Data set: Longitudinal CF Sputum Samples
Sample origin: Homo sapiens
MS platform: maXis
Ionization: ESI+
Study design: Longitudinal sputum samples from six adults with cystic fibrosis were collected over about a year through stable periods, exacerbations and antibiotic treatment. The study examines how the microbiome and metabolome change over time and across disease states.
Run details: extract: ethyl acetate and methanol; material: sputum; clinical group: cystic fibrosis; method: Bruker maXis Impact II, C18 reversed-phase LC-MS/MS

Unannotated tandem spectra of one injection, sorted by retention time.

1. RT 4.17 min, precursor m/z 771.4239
mz | 230.1118 | 279.1296 | 316.1476 | 429.2369 | 500.2711 | 768.3970 | 768.7329 | 769.0647 | 769.3943 | 771.4232
Abund | 27 | 25 | 52 | 57 | 82 | 43 | 54 | 74 | 38 | 100

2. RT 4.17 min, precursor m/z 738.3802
mz | 120.0801 | 185.0908 | 229.1582 | 276.1329 | 279.1692 | 314.1490 | 332.1587 | 463.2539 | 464.2565 | 512.3054
Abund | 21 | 18 | 19 | 29 | 20 | 22 | 18 | 100 | 27 | 21

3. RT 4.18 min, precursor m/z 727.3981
mz | 187.1441 | 215.1361 | 229.1569 | 237.1318 | 263.1399 | 415.2542 | 610.3495 | 724.3991 | 725.3969 | 727.3948
Abund | 100 | 54 | 38 | 17 | 31 | 25 | 17 | 18 | 18 | 57

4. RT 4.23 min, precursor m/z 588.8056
mz | 129.1001 | 159.0920 | 166.0854 | 187.0819 | 229.1536 | 246.1229 | 247.1262 | 274.1182 | 279.0925 | 313.1515
Abund | 26 | 36 | 28 | 34 | 76 | 100 | 35 | 84 | 30 | 24

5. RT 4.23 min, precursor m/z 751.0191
mz | 104.0518 | 215.1386 | 229.1533 | 263.1418 | 425.2742 | 681.8113 | 748.3901 | 749.0481 | 749.3546 | 749.3891
Abund | 19 | 27 | 100 | 24 | 27 | 26 | 34 | 22 | 36 | 37

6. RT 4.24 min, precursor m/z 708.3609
mz | 229.1511 | 231.1709 | 263.1383 | 298.1735 | 415.2538 | 430.1533 | 562.3207 | 640.8216 | 705.3867 | 708.3561
Abund | 26 | 21 | 22 | 21 | 100 | 34 | 80 | 22 | 22 | 23

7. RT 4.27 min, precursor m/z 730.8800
mz | 187.1442 | 215.1355 | 259.1056 | 372.1822 | 415.2556 | 504.2828 | 582.3600 | 727.7348 | 728.4649 | 730.8774
Abund | 100 | 70 | 44 | 50 | 60 | 47 | 38 | 43 | 36 | 89

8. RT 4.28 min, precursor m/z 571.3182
mz | 86.0946 | 215.1374 | 217.1324 | 223.1100 | 227.1736 | 229.1537 | 245.1294 | 258.1458 | 340.2606 | 362.2094
Abund | 30 | 30 | 39 | 52 | 35 | 47 | 50 | 32 | 38 | 100

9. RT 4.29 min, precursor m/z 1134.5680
mz | 642.3387 | 643.3487 | 644.3490 | 890.3984 | 972.4272 | 989.4630 | 990.4566 | 1131.6273 | 1132.6039 | 1134.5645
Abund | 52 | 18 | 9 | 23 | 10 | 25 | 11 | 13 | 11 | 100

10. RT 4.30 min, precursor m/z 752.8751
mz | 229.1536 | 230.1588 | 415.2150 | 482.2934 | 749.0480 | 749.3798 | 749.7115 | 750.0414 | 750.3791 | 752.8722
Abund | 100 | 16 | 16 | 16 | 18 | 25 | 36 | 12 | 21 | 21

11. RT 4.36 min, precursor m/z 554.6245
mz | 120.0810 | 165.1003 | 184.0721 | 202.0820 | 230.0764 | 259.1072 | 276.1333 | 277.1359 | 279.1695 | 389.2163
Abund | 45 | 26 | 11 | 14 | 29 | 14 | 100 | 18 | 19 | 28

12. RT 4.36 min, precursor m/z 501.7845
mz | 86.0965 | 159.0921 | 159.1114 | 187.1053 | 203.1378 | 272.1750 | 297.1494 | 300.1690 | 373.1846 | 374.1905
Abund | 35 | 100 | 63 | 30 | 37 | 33 | 25 | 27 | 76 | 28

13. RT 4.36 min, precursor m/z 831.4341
mz | 86.0950 | 134.0826 | 263.1360 | 584.8127 | 600.3128 | 665.3652 | 828.4706 | 829.4048 | 829.4667 | 831.4360
Abund | 6 | 5 | 6 | 8 | 9 | 6 | 14 | 7 | 6 | 100

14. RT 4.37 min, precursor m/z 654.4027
mz | 201.1234 | 229.1199 | 230.1204 | 263.1394 | 341.2227 | 342.2012 | 343.2044 | 434.2684 | 440.2845 | 441.2715
Abund | 20 | 23 | 9 | 10 | 8 | 100 | 20 | 19 | 8 | 26

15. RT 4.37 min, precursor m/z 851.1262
mz | 187.1444 | 215.1395 | 330.1733 | 471.2835 | 721.3748 | 807.9954 | 809.0082 | 848.7919 | 849.4594 | 851.1283
Abund | 62 | 37 | 23 | 22 | 28 | 89 | 25 | 22 | 76 | 100

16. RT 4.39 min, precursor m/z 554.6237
mz | 86.0949 | 120.0789 | 165.1048 | 166.0867 | 202.0808 | 230.0771 | 259.1070 | 276.1329 | 279.1707 | 389.2191
Abund | 17 | 26 | 23 | 17 | 27 | 50 | 19 | 100 | 22 | 21

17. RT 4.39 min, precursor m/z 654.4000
mz | 201.1250 | 229.1196 | 229.1550 | 230.1203 | 243.1387 | 342.1993 | 343.1958 | 441.2704 | 570.3678 | 652.3545
Abund | 21 | 61 | 27 | 19 | 18 | 100 | 14 | 43 | 14 | 25

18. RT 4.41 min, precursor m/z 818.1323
mz | 120.0809 | 187.1437 | 229.1551 | 245.1848 | 557.2264 | 557.3101 | 814.4050 | 815.4496 | 816.4624 | 818.1328
Abund | 70 | 70 | 52 | 29 | 28 | 34 | 29 | 33 | 50 | 100

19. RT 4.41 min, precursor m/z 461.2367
mz | 86.0988 | 115.0863 | 120.0796 | 146.1167 | 202.0815 | 226.1553 | 230.0764 | 286.1723 | 343.1574 | 426.7113
Abund | 24 | 15 | 28 | 55 | 16 | 14 | 100 | 20 | 38 | 11

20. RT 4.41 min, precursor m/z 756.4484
mz | 159.0925 | 169.1346 | 197.1272 | 215.1367 | 298.1771 | 397.2430 | 425.2380 | 510.3291 | 556.3392 | 557.3290
Abund | 25 | 31 | 77 | 27 | 41 | 36 | 32 | 31 | 100 | 26

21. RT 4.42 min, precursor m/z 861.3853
mz | 309.1734 | 423.2296 | 774.3981 | 817.8180 | 858.4424 | 858.9442 | 859.4028 | 859.4854 | 859.7521 | 861.3859
Abund | 12 | 15 | 12 | 13 | 17 | 15 | 20 | 22 | 12 | 100

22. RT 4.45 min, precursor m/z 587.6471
mz | 120.0794 | 186.1272 | 214.1205 | 229.1232 | 229.1543 | 276.1357 | 329.1454 | 342.2003 | 397.2055 | 587.6479
Abund | 54 | 41 | 55 | 36 | 72 | 44 | 100 | 38 | 50 | 69

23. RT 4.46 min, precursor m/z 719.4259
mz | 229.1510 | 246.0883 | 359.1724 | 440.2864 | 472.2540 | 554.2942 | 571.3251 | 572.3318 | 717.4103 | 719.4185
Abund | 61 | 64 | 93 | 38 | 84 | 40 | 100 | 38 | 63 | 72

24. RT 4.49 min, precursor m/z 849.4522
mz | 334.1678 | 669.8883 | 708.2839 | 733.4039 | 808.0001 | 846.4335 | 846.4659 | 847.4633 | 847.9451 | 849.4532
Abund | 15 | 14 | 14 | 14 | 64 | 18 | 20 | 16 | 28 | 100

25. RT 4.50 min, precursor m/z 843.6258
mz | 233.1645 | 440.2110 | 539.2762 | 571.3280 | 839.4387 | 839.9619 | 840.4673 | 841.4234 | 841.8978 | 843.6259
Abund | 10 | 12 | 13 | 11 | 11 | 17 | 26 | 17 | 12 | 100

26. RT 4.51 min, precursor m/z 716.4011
mz | 86.0984 | 132.1022 | 167.0818 | 212.1032 | 229.1529 | 245.1811 | 427.2146 | 576.3395 | 640.8268 | 666.3447
Abund | 34 | 35 | 20 | 22 | 100 | 25 | 22 | 46 | 30 | 25

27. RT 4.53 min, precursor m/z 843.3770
mz | 440.2146 | 539.2748 | 729.3785 | 839.4533 | 839.9614 | 840.4661 | 840.9464 | 841.4291 | 841.4780 | 843.3693
Abund | 18 | 16 | 14 | 28 | 100 | 55 | 31 | 22 | 13 | 81

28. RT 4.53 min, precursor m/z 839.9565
mz | 229.1553 | 230.1538 | 412.2180 | 440.2118 | 539.2894 | 540.2781 | 570.8201 | 837.4390 | 838.4338 | 839.9617
Abund | 12 | 13 | 12 | 27 | 16 | 18 | 15 | 14 | 12 | 100

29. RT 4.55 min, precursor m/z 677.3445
mz | 120.0811 | 174.0876 | 202.0829 | 349.1476 | 448.2175 | 564.3090 | 565.3155 | 576.8074 | 674.8957 | 677.3398
Abund | 59 | 31 | 45 | 63 | 24 | 41 | 17 | 18 | 22 | 100

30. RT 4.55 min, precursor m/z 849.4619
mz | 229.1561 | 475.2461 | 552.3329 | 734.3555 | 807.9932 | 808.9893 | 846.5195 | 847.0970 | 847.4596 | 849.4581
Abund | 22 | 33 | 19 | 22 | 100 | 21 | 23 | 22 | 47 | 91

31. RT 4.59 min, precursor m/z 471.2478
mz | 120.0806 | 146.1159 | 166.0879 | 213.0909 | 229.1510 | 243.1091 | 389.2792 | 400.2367 | 417.2572 | 418.2653
Abund | 100 | 23 | 32 | 31 | 48 | 16 | 35 | 26 | 59 | 19

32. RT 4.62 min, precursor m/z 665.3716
mz | 173.1276 | 201.1218 | 213.0858 | 428.2888 | 443.2515 | 444.2513 | 591.3506 | 592.3467 | 659.0365 | 663.3813
Abund | 100 | 50 | 23 | 33 | 37 | 18 | 35 | 21 | 12 | 16

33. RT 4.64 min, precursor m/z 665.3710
mz | 86.0967 | 120.0769 | 173.1274 | 201.1227 | 428.2862 | 429.2932 | 444.2601 | 591.3508 | 645.3350 | 659.7043
Abund | 20 | 21 | 100 | 77 | 30 | 17 | 19 | 35 | 21 | 21

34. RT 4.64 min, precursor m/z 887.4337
mz | 229.1502 | 372.1786 | 388.0961 | 501.1830 | 502.1857 | 572.2172 | 573.2201 | 643.2553 | 644.2507 | 756.3354
Abund | 12 | 9 | 28 | 44 | 13 | 100 | 36 | 79 | 19 | 19

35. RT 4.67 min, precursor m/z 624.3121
mz | 185.1642 | 207.1101 | 213.1573 | 215.1367 | 247.1091 | 248.1111 | 249.1066 | 487.2560 | 622.0287 | 624.3091
Abund | 22 | 9 | 17 | 8 | 100 | 14 | 7 | 9 | 9 | 12

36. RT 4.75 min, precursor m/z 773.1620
mz | 136.0765 | 215.1361 | 229.1531 | 417.7145 | 418.2166 | 464.7179 | 499.2494 | 632.3506 | 665.3637 | 769.4598
Abund | 49 | 30 | 30 | 100 | 32 | 26 | 55 | 27 | 29 | 25

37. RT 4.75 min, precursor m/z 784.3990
mz | 235.1045 | 448.2206 | 625.3287 | 644.3506 | 657.3414 | 739.8644 | 782.4054 | 782.4919 | 782.6629 | 784.3985
Abund | 30 | 25 | 42 | 25 | 19 | 21 | 27 | 38 | 19 | 100

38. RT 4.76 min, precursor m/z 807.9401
mz | 86.0922 | 229.1545 | 230.1540 | 243.1701 | 329.1826 | 621.8286 | 644.3242 | 644.8526 | 693.8680 | 773.3957
Abund | 7 | 100 | 15 | 5 | 5 | 5 | 11 | 7 | 5 | 4

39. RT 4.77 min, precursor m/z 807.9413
mz | 120.0814 | 229.1547 | 230.1571 | 279.1319 | 693.8630 | 694.3582 | 694.8691 | 806.3386 | 806.4396 | 807.9369
Abund | 14 | 100 | 11 | 14 | 17 | 11 | 14 | 9 | 12 | 22

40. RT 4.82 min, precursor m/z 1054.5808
mz | 419.2258 | 490.3031 | 518.2993 | 519.2971 | 631.3787 | 760.4241 | 761.4217 | 923.4828 | 924.4835 | 1054.5847
Abund | 10 | 10 | 38 | 12 | 30 | 46 | 16 | 30 | 22 | 100

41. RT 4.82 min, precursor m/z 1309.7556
mz | 542.2239 | 739.4330 | 739.4946 | 740.4406 | 850.4781 | 868.4943 | 868.5411 | 870.4970 | 1306.7089 | 1309.7538
Abund | 10 | 36 | 7 | 6 | 5 | 17 | 7 | 5 | 5 | 100

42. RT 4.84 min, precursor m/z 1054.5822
mz | 355.2332 | 490.2970 | 518.2978 | 631.3764 | 647.3331 | 760.4244 | 761.4394 | 923.4825 | 924.4846 | 1054.5826
Abund | 11 | 17 | 41 | 41 | 13 | 63 | 14 | 30 | 31 | 100

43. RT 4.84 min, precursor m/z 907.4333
mz | 258.1023 | 462.1896 | 579.2589 | 682.3517 | 769.3755 | 770.3719 | 862.4045 | 862.9053 | 892.4985 | 907.4332
Abund | 3 | 3 | 6 | 4 | 3 | 6 | 3 | 4 | 4 | 100

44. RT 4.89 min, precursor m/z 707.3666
mz | 136.0768 | 229.1537 | 230.1596 | 243.1271 | 246.0872 | 328.1331 | 345.1862 | 513.3107 | 704.6100 | 704.8179
Abund | 8 | 100 | 15 | 10 | 14 | 8 | 14 | 8 | 9 | 10

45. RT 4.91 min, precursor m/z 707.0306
mz | 110.0715 | 136.0741 | 159.0914 | 201.1214 | 218.0933 | 229.1528 | 230.1550 | 246.0869 | 345.1584 | 373.1815
Abund | 10 | 13 | 13 | 11 | 14 | 100 | 16 | 11 | 11 | 15

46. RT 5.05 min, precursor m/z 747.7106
mz | 104.0510 | 246.0908 | 333.1172 | 462.1816 | 522.2932 | 660.3602 | 703.3655 | 716.8947 | 741.7148 | 747.7161
Abund | 25 | 77 | 27 | 16 | 18 | 22 | 23 | 21 | 28 | 100

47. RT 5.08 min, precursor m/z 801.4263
mz | 101.0694 | 157.1344 | 201.1205 | 229.1529 | 401.1883 | 410.2443 | 475.7770 | 476.2860 | 560.3082 | 615.3271
Abund | 18 | 11 | 14 | 100 | 11 | 11 | 14 | 10 | 20 | 11

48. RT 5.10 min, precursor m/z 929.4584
mz | 159.0901 | 225.0709 | 564.3201 | 835.9582 | 838.3681 | 920.4613 | 926.4800 | 926.9910 | 927.8163 | 929.4550
Abund | 11 | 9 | 16 | 11 | 9 | 10 | 10 | 10 | 9 | 100

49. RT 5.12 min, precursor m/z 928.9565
mz | 396.1727 | 588.2967 | 624.2057 | 714.0699 | 758.3000 | 837.5049 | 926.4949 | 926.9929 | 927.4493 | 928.9540
Abund | 12 | 13 | 11 | 11 | 10 | 11 | 14 | 12 | 11 | 100

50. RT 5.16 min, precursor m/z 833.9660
mz | 262.1221 | 322.1426 | 450.2362 | 451.2367 | 563.3275 | 666.2886 | 775.4713 | 824.9587 | 831.4253 | 833.9677
Abund | 18 | 23 | 72 | 14 | 30 | 22 | 18 | 15 | 17 | 100

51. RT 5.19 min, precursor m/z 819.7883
mz | 203.0661 | 399.1807 | 557.3173 | 628.3538 | 737.8897 | 752.1002 | 752.4349 | 756.4103 | 794.4244 | 819.7834
Abund | 35 | 31 | 100 | 60 | 28 | 25 | 22 | 54 | 26 | 53

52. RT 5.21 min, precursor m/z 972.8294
mz | 253.1161 | 382.1608 | 655.8560 | 672.8353 | 673.3232 | 704.8904 | 705.3975 | 786.4267 | 786.9267 | 972.8243
Abund | 96 | 72 | 82 | 59 | 45 | 100 | 91 | 64 | 57 | 79

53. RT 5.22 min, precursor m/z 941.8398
mz | 254.1497 | 323.1425 | 371.2308 | 450.2328 | 563.3325 | 738.2770 | 893.4559 | 901.4973 | 938.4904 | 941.8468
Abund | 29 | 26 | 100 | 36 | 34 | 25 | 24 | 29 | 41 | 33

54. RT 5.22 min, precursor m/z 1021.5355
mz | 197.0704 | 317.1431 | 508.0491 | 894.6794 | 973.1572 | 1006.9843 | 1017.0945 | 1019.2530 | 1019.9083 | 1021.5383
Abund | 10 | 12 | 10 | 9 | 8 | 9 | 9 | 10 | 13 | 100

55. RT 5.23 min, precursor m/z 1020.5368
mz | 388.2547 | 628.5722 | 747.6604 | 792.1932 | 900.4037 | 1016.4003 | 1018.1194 | 1018.8411 | 1018.9498 | 1020.5345
Abund | 11 | 10 | 11 | 13 | 11 | 21 | 10 | 10 | 14 | 100

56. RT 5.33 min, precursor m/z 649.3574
mz | 217.1341 | 229.1548 | 230.1606 | 231.0948 | 245.1353 | 247.1294 | 315.1724 | 428.2560 | 486.2660 | 649.3541
Abund | 71 | 100 | 34 | 28 | 36 | 21 | 29 | 24 | 23 | 23

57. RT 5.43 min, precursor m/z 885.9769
mz | 295.1646 | 382.1969 | 495.2813 | 721.3719 | 777.3613 | 777.9203 | 778.4264 | 778.9235 | 877.4556 | 877.9764
Abund | 41 | 92 | 53 | 52 | 48 | 100 | 63 | 71 | 46 | 39

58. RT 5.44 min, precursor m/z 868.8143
mz | 203.0840 | 345.2003 | 373.1873 | 504.2268 | 704.3898 | 705.4025 | 775.4075 | 794.4311 | 865.7764 | 866.4723
Abund | 42 | 36 | 61 | 37 | 100 | 38 | 32 | 32 | 33 | 32

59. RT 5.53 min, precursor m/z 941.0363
mz | 187.1070 | 434.2486 | 779.4021 | 864.4406 | 881.2878 | 936.2737 | 936.5356 | 937.1682 | 938.4858 | 939.1263
Abund | 100 | 92 | 69 | 76 | 65 | 63 | 91 | 79 | 78 | 76

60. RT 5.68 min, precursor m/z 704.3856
mz | 184.0715 | 215.1372 | 339.2888 | 340.2878 | 364.2584 | 561.5270 | 649.3629 | 701.5487 | 702.5547 | 704.3880
Abund | 100 | 13 | 52 | 20 | 26 | 12 | 11 | 13 | 14 | 78

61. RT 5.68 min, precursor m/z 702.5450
mz | 110.0730 | 184.0722 | 186.0754 | 213.1149 | 279.2684 | 339.2837 | 340.2885 | 364.2566 | 466.7879 | 699.3754
Abund | 9 | 100 | 12 | 11 | 10 | 25 | 17 | 17 | 12 | 9

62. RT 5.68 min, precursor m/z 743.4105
mz | 104.0548 | 182.0817 | 184.0712 | 215.1421 | 475.9864 | 602.5200 | 603.5328 | 605.5540 | 716.8501 | 743.4128
Abund | 13 | 13 | 100 | 15 | 13 | 14 | 13 | 26 | 12 | 20

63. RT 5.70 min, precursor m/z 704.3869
mz | 184.0729 | 339.2888 | 340.2894 | 364.2629 | 561.5147 | 563.5251 | 701.5660 | 702.3491 | 702.4417 | 704.3846
Abund | 100 | 42 | 16 | 11 | 14 | 8 | 16 | 9 | 8 | 42

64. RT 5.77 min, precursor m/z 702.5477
mz | 84.0815 | 120.0816 | 184.0732 | 185.0748 | 230.1122 | 339.2891 | 340.2954 | 466.2752 | 466.7740 | 615.3630
Abund | 6 | 9 | 100 | 6 | 7 | 23 | 10 | 6 | 5 | 4

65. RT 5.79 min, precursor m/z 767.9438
mz | 184.0744 | 187.1427 | 215.1400 | 237.1221 | 393.2270 | 403.1969 | 516.2838 | 619.3931 | 649.8873 | 767.9438
Abund | 41 | 40 | 26 | 32 | 37 | 50 | 40 | 25 | 41 | 100

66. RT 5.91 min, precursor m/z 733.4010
mz | 184.0708 | 185.0720 | 338.2701 | 339.2891 | 392.2981 | 393.2941 | 397.2285 | 714.6492 | 731.6062 | 733.4042
Abund | 100 | 14 | 12 | 20 | 14 | 14 | 12 | 11 | 14 | 25

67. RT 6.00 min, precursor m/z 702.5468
mz | 110.0693 | 129.1031 | 184.0727 | 185.0733 | 312.1865 | 339.2867 | 340.2870 | 379.1619 | 495.7772
Abund | 4 | 4 | 100 | 10 | 3 | 34 | 7 | 3 | 3

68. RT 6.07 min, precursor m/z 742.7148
mz | 184.0729 | 286.0650 | 415.2026 | 437.1923 | 438.1986 | 453.1605 | 601.5249 | 603.5311 | 604.5429 | 605.5435
Abund | 100 | 4 | 4 | 40 | 8 | 5 | 7 | 20 | 6 | 6

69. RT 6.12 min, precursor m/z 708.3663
mz | 120.0796 | 184.0730 | 223.0229 | 268.2281 | 270.1442 | 437.1914 | 438.1986 | 438.2963 | 538.3591 | 591.2861
Abund | 9 | 15 | 15 | 20 | 18 | 100 | 48 | 8 | 10 | 11

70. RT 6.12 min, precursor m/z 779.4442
mz | 217.1359 | 234.1047 | 245.1260 | 361.2720 | 367.1659 | 389.3065 | 415.2105 | 437.1929 | 438.2027 | 639.5746
Abund | 9 | 12 | 9 | 13 | 9 | 11 | 18 | 100 | 25 | 9

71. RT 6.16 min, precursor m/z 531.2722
mz | 91.0576 | 117.0707 | 118.0873 | 119.0849 | 127.0854 | 135.0818 | 235.0957 | 277.1501 | 281.1282 | 304.0906
Abund | 16 | 7 | 19 | 100 | 8 | 14 | 7 | 7 | 8 | 7

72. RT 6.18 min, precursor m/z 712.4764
mz | 250.2507 | 280.2618 | 281.2686 | 298.2696 | 437.1904
Abund | 4 | 100 | 11 | 5 | 19

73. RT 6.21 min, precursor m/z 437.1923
mz | 95.0587 | 123.0425 | 138.1339 | 140.0706 | 171.0252 | 175.0365 | 177.0428 | 181.0470 | 213.1109 | 437.1935
Abund | 6 | 7 | 8 | 9 | 6 | 12 | 9 | 7 | 8 | 100

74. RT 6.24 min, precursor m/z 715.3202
mz | 184.0722 | 280.2626 | 327.2270 | 437.1952 | 577.5209 | 578.5135 | 586.9241 | 587.3326 | 713.5132 | 715.3186
Abund | 29 | 10 | 10 | 23 | 44 | 15 | 10 | 9 | 13 | 100

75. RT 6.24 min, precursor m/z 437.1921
mz | 84.0813 | 97.9933 | 123.0407 | 137.1418 | 193.0786 | 236.1436 | 246.1392 | 303.1175 | 319.2159 | 437.1935
Abund | 7 | 7 | 8 | 8 | 7 | 7 | 11 | 7 | 8 | 100

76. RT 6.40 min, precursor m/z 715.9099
mz | 184.0727 | 215.1376 | 437.1971 | 438.2039 | 573.5265 | 575.5042 | 577.5142 | 578.5263 | 650.7976 | 715.9096
Abund | 100 | 37 | 38 | 13 | 9 | 16 | 28 | 19 | 8 | 36

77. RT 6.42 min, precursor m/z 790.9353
mz | 184.0726 | 341.1458 | 358.1710 | 359.1718 | 603.5318 | 604.5458 | 605.5464 | 606.5541 | 607.5524 | 788.6136
Abund | 53 | 13 | 29 | 11 | 33 | 13 | 100 | 51 | 12 | 32

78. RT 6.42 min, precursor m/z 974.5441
mz | 234.1077 | 387.1997 | 478.2304 | 479.2898 | 494.3167 | 630.6168 | 631.6190 | 719.3996 | 954.7150 | 955.7186
Abund | 36 | 42 | 23 | 23 | 25 | 100 | 43 | 23 | 43 | 21

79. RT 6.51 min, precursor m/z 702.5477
mz | 184.0735 | 266.2863 | 339.2882 | 340.2914 | 364.2543
Abund | 100 | 3 | 42 | 10 | 8

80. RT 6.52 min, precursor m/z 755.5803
mz | 184.0742 | 228.1429 | 337.2717 | 339.2876 | 361.2735 | 362.2785 | 363.2887 | 389.3053 | 613.5521 | 614.5576
Abund | 37 | 20 | 75 | 25 | 46 | 33 | 31 | 20 | 100 | 57

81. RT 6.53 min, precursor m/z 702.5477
mz | 184.0726 | 185.0742 | 265.2522 | 266.2857 | 279.2690 | 339.2901 | 340.2920 | 364.2588
Abund | 100 | 7 | 4 | 5 | 4 | 34 | 14 | 5

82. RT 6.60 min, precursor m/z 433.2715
mz | 116.0220 | 133.0649 | 144.0107 | 162.0256 | 267.2125 | 284.2466 | 285.2411 | 286.2252 | 370.2363 | 387.2704
Abund | 18 | 46 | 16 | 35 | 19 | 100 | 29 | 19 | 15 | 14

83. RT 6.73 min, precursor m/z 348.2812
mz | 110.1198 | 140.1426 | 162.0728 | 202.1070 | 255.2301 | 256.2307 | 302.1940 | 312.2892 | 313.3000 | 324.2099
Abund | 8 | 17 | 10 | 69 | 100 | 12 | 11 | 88 | 15 | 15

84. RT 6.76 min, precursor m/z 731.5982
mz | 121.0995 | 184.0727 | 185.0766 | 307.2993 | 308.2953 | 337.2719 | 338.2773 | 339.2879 | 340.2947 | 392.2895
Abund | 4 | 100 | 8 | 5 | 4 | 21 | 9 | 28 | 13 | 10

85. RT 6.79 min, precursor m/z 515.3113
mz | 104.1059 | 146.9807 | 313.2708 | 459.2459 | 460.2491 | 478.3223 | 479.3424 | 485.7658 | 515.3129
Abund | 31 | 5 | 8 | 100 | 6 | 4 | 3 | 4 | 14

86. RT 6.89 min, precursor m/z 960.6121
mz | 339.2876 | 340.2910 | 419.2577 | 462.2949 | 463.3007 | 480.3073 | 481.3106 | 482.3591 | 483.3625
Abund | 38 | 11 | 4 | 22 | 5 | 100 | 30 | 30 | 7

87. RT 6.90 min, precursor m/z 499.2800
mz | 104.1066 | 184.0753 | 313.2711 | 339.2866 | 441.2395 | 459.2455 | 460.2513 | 475.2089 | 476.2151 | 482.3519
Abund | 10 | 17 | 9 | 13 | 17 | 100 | 11 | 30 | 8 | 7

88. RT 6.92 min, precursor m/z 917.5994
mz | 104.1072 | 339.2887 | 419.2559 | 438.2967 | 439.3009 | 462.2961 | 480.3055 | 481.3103 | 482.3590 | 483.3641
Abund | 7 | 37 | 7 | 43 | 9 | 17 | 84 | 15 | 100 | 19

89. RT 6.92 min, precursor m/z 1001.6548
mz | 104.1067 | 184.0717 | 482.3570 | 483.3654 | 504.3470 | 522.3528 | 523.3599 | 524.3624 | 544.3337
Abund | 7 | 5 | 63 | 15 | 5 | 100 | 33 | 5 | 5

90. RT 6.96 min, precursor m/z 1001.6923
mz | 104.1054 | 480.3456 | 481.3463 | 482.3620 | 504.3323 | 522.3549 | 523.3595 | 524.3646 | 544.3331 | 1001.6965
Abund | 14 | 89 | 9 | 20 | 7 | 100 | 40 | 12 | 16 | 37

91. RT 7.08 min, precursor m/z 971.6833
mz | 104.1070 | 264.2672 | 365.2993 | 464.3117 | 508.3743 | 509.3787 | 510.3772 | 630.6240 | 954.7202
Abund | 5 | 6 | 3 | 20 | 100 | 27 | 4 | 9 | 4

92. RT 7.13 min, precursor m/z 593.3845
mz | 184.0734 | 200.1357 | 260.1983 | 268.2252 | 285.1617 | 382.2665 | 450.3265 | 467.3566 | 544.3467 | 545.3522
Abund | 18 | 55 | 32 | 64 | 20 | 100 | 24 | 25 | 61 | 25

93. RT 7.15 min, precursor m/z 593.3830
mz | 211.2052 | 240.2337 | 268.2260 | 382.2665 | 383.2745 | 450.3282 | 467.3505 | 495.3546 | 544.3394 | 545.3544
Abund | 37 | 40 | 68 | 90 | 31 | 43 | 45 | 44 | 100 | 41

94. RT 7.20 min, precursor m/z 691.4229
mz | 184.0733 | 268.2308 | 269.2333 | 341.3015 | 344.1738 | 382.2699 | 467.3528 | 495.3616 | 592.3019 | 691.4218
Abund | 100 | 11 | 15 | 22 | 14 | 37 | 13 | 14 | 12 | 28

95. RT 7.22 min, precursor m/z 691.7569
mz | 113.0261 | 169.1290 | 184.0732 | 268.2204 | 382.2670 | 420.1961 | 467.3531 | 468.3512 | 551.5220 | 691.7474
Abund | 10 | 9 | 100 | 12 | 35 | 9 | 12 | 9 | 10 | 40

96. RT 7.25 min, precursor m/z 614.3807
mz | 138.0535 | 168.0639 | 186.0745 | 204.0852 | 264.2680 | 265.2675 | 282.2795 | 366.1352 | 504.5046 | 520.5055
Abund | 84 | 58 | 29 | 61 | 100 | 26 | 20 | 27 | 19 | 51

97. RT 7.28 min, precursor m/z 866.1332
mz | 520.5005 | 521.5121 | 540.5302 | 541.5355 | 603.5335 | 604.5392 | 605.5412 | 606.5460 | 844.6155 | 866.1292
Abund | 30 | 19 | 30 | 13 | 100 | 49 | 29 | 12 | 21 | 36

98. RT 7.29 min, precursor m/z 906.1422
mz | 130.0723 | 184.0701 | 205.1995 | 627.5314 | 628.5355 | 629.5619 | 630.5532 | 803.1979 | 902.5131 | 906.1357
Abund | 6 | 8 | 7 | 100 | 55 | 30 | 8 | 9 | 7 | 48

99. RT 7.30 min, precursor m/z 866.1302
mz | 184.0741 | 520.5085 | 521.5102 | 540.5344 | 603.5313 | 604.5370 | 605.5433 | 606.5555 | 846.6257 | 866.1317
Abund | 11 | 30 | 35 | 29 | 100 | 76 | 59 | 34 | 13 | 20

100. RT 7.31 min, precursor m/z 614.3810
mz | 138.0553 | 168.0643 | 186.0751 | 204.0861 | 264.2657 | 265.2693 | 366.1422 | 502.4910 | 520.5086 | 521.5084
Abund | 100 | 40 | 20 | 56 | 79 | 15 | 19 | 12 | 63 | 18

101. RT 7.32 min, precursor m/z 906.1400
mz | 184.0723 | 261.0329 | 342.3115 | 627.5333 | 628.5392 | 629.5522 | 630.5515 | 631.5622 | 904.5250 | 906.1406
Abund | 6 | 5 | 5 | 100 | 35 | 18 | 11 | 9 | 7 | 27

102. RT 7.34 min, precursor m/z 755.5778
mz | 184.0717 | 337.2697 | 339.2871 | 361.2692 | 362.2703 | 392.2885 | 613.5513 | 614.5574 | 615.5601 | 753.4443
Abund | 100 | 35 | 41 | 51 | 16 | 21 | 84 | 24 | 15 | 36

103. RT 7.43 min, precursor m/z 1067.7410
mz | 205.1047 | 247.1080 | 460.3139 | 524.3632 | 546.3428 | 547.3541 | 608.4355 | 768.5817 | 835.6009 | 1067.7432
Abund | 7 | 8 | 8 | 10 | 16 | 9 | 14 | 9 | 9 | 100

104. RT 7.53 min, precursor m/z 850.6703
mz | 168.0676 | 184.0728 | 185.0754 | 577.5158 | 807.9879 | 848.6447 | 850.6659
Abund | 3 | 100 | 7 | 3 | 13 | 4 | 10

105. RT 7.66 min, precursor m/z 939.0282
mz | 86.0979 | 251.1521 | 324.9967 | 408.2827 | 409.2863 | 518.5006 | 657.2335 | 695.5031 | 790.4393 | 939.0314
Abund | 8 | 10 | 8 | 17 | 8 | 8 | 8 | 8 | 7 | 100

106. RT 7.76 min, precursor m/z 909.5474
mz | 184.0672 | 283.0173 | 284.0216 | 492.3382 | 627.5189 | 628.5384 | 629.5446 | 630.5439 | 650.5190 | 909.5380
Abund | 15 | 100 | 17 | 14 | 22 | 28 | 64 | 22 | 18 | 61

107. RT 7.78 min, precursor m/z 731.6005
mz | 184.0724 | 185.0760 | 337.2730 | 338.2774 | 339.2884 | 340.2931 | 392.2905
Abund | 100 | 6 | 17 | 6 | 17 | 4 | 6

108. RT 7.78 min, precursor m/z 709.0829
mz | 184.0718 | 268.2271 | 382.2664 | 407.1960 | 450.3391 | 467.3600 | 495.3530 | 619.6853 | 703.3978 | 709.0810
Abund | 45 | 22 | 64 | 19 | 18 | 17 | 25 | 17 | 26 | 100

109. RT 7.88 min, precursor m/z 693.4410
mz | 184.0732 | 185.0735 | 219.1314 | 347.2230 | 382.2682 | 450.3334 | 467.3625 | 495.3547 | 496.3516 | 691.4435
Abund | 100 | 13 | 6 | 12 | 20 | 9 | 10 | 17 | 9 | 5

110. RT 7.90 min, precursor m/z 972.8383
mz | 366.1338 | 627.6043 | 630.6163 | 631.6194 | 632.6136 | 648.6266 | 954.7230 | 955.7206 | 968.5358 | 972.8430
Abund | 20 | 12 | 100 | 40 | 23 | 26 | 30 | 19 | 13 | 46

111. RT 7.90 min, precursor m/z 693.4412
mz | 184.0730 | 186.0758 | 282.2797 | 381.2169 | 382.2715 | 467.3668 | 495.3556 | 551.4980 | 640.8481 | 691.3627
Abund | 100 | 6 | 4 | 4 | 14 | 3 | 7 | 5 | 4 | 4

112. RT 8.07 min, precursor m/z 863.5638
mz | 184.0732 | 520.5056 | 599.5041 | 600.5051 | 601.5193 | 603.5328 | 604.5447 | 605.5405 | 606.5525 | 844.6028
Abund | 32 | 12 | 6 | 10 | 12 | 100 | 27 | 16 | 7 | 7

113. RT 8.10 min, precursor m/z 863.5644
mz | 184.0727 | 185.0765 | 264.2697 | 520.5074 | 521.5135 | 602.5129 | 603.5312 | 604.5362 | 605.5418 | 606.5525
Abund | 32 | 8 | 15 | 26 | 10 | 4 | 100 | 53 | 21 | 8

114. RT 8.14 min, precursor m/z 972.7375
mz | 184.0727 | 264.2674 | 612.6084 | 614.6364 | 630.6175 | 631.6147 | 632.6312 | 769.5802 | 954.7235 | 955.7276
Abund | 27 | 61 | 43 | 12 | 100 | 65 | 20 | 13 | 30 | 17

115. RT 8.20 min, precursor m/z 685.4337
mz | 138.0537 | 168.0677 | 184.0713 | 264.2646 | 387.2690 | 495.2645 | 496.2653 | 608.4001 | 625.4075 | 685.4346
Abund | 5 | 3 | 32 | 3 | 2 | 3 | 6 | 3 | 3 | 100

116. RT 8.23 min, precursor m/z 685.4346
mz | 110.0689 | 137.0587 | 184.0730 | 264.2760 | 265.2714 | 496.2608 | 552.3328 | 609.4150 | 625.3687 | 685.4340
Abund | 3 | 5 | 85 | 8 | 4 | 3 | 4 | 4 | 3 | 100

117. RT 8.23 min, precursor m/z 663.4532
mz | 184.0718 | 185.0721 | 439.2060 | 440.2021 | 495.2610 | 496.2698 | 497.2691 | 551.3285 | 552.3296 | 607.3934
Abund | 35 | 9 | 34 | 12 | 100 | 16 | 12 | 58 | 16 | 23

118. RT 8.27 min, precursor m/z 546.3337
mz | 117.0693 | 161.1355 | 184.0751 | 263.0440 | 319.1070 | 375.1719 | 376.1773 | 431.2314 | 432.2307 | 487.2937
Abund | 5 | 5 | 6 | 9 | 28 | 100 | 26 | 28 | 14 | 15
